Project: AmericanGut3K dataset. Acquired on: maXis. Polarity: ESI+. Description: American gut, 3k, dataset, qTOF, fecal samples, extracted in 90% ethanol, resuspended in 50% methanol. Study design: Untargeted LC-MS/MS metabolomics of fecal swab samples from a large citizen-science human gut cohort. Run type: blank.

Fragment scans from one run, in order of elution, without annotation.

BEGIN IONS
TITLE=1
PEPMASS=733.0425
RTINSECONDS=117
131.0016 35
289.9445 24
339.9996 24
376.7265 26
377.0205 65
381.1114 27
397.3068 28
447.2448 26
540.0085 29
571.9625 26
622.0297 98
623.0231 23
644.0142 100
666.4127 23
END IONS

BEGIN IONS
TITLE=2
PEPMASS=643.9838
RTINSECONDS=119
280.0469 56
288.9649 63
311.9522 51
342.2338 56
355.9919 78
374.7554 66
455.8113 73
500.8961 66
508.8372 51
527.0227 63
566.0016 85
598.7919 68
612.7994 56
641.0059 100
END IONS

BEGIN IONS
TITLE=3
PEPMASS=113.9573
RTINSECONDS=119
90.9454 100
100.9409 76
108.9566 45
END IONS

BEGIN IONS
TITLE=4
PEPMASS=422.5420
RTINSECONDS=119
98.9748 32
117.0866 41
131.0010 100
149.0124 50
160.8074 36
227.9266 35
239.9566 41
252.8398 34
312.9590 50
349.0178 76
372.9597 34
377.0151 70
380.0233 39
386.0210 41
END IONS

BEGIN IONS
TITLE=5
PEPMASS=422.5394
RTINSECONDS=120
125.9886 19
130.9999 69
149.0088 19
184.9651 18
227.0392 16
245.9328 26
302.3788 19
354.3602 22
370.9420 18
375.0840 20
375.2199 18
375.9983 16
377.0179 100
377.8929 16
END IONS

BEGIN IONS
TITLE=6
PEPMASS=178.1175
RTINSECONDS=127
86.9729 5
114.9466 4
119.0429 16
130.9987 13
131.1458 5
132.0032 4
135.9711 5
137.0229 5
140.9653 5
149.0128 5
150.0173 4
167.0195 11
178.1212 100
END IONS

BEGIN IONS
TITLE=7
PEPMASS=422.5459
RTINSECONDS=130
131.0009 46
149.0105 85
195.0022 19
221.9490 19
237.9517 21
314.8922 20
327.9606 20
335.1620 20
335.8814 35
344.9687 19
358.2153 20
377.0256 100
381.9070 20
386.0155 20
END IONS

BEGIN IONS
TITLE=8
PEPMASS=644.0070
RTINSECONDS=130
86.0953 6
240.9416 9
292.7817 7
320.8542 5
325.0242 6
381.0063 10
455.9840 10
502.6024 5
550.9153 6
576.8482 5
623.0135 6
640.8817 6
640.9894 20
644.0129 100
END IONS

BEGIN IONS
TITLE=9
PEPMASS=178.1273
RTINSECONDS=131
91.0542 91
112.9546 29
116.9863 24
119.0429 58
130.9954 26
136.9297 44
149.0133 100
167.0238 24
END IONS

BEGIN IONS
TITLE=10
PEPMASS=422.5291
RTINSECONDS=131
130.9989 100
149.0069 39
198.9999 22
246.8184 21
270.9119 46
287.8095 21
287.9440 21
307.0142 33
311.9597 23
328.9114 28
331.0047 28
331.9554 43
377.0214 35
411.9687 23
END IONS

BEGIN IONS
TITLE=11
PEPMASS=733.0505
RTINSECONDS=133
149.0122 18
179.0090 14
274.9315 13
291.9419 12
355.7861 15
377.0248 33
397.0263 14
477.0251 16
501.9957 20
521.0358 14
582.0180 18
622.0240 100
623.0437 18
644.0107 60
END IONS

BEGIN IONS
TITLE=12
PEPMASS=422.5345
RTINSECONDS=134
115.0745 31
130.9995 49
132.0468 28
149.0134 100
191.0179 30
191.9448 22
248.9797 24
347.6868 23
375.2289 36
376.3784 23
376.8101 34
377.0150 76
377.3808 28
417.9649 28
END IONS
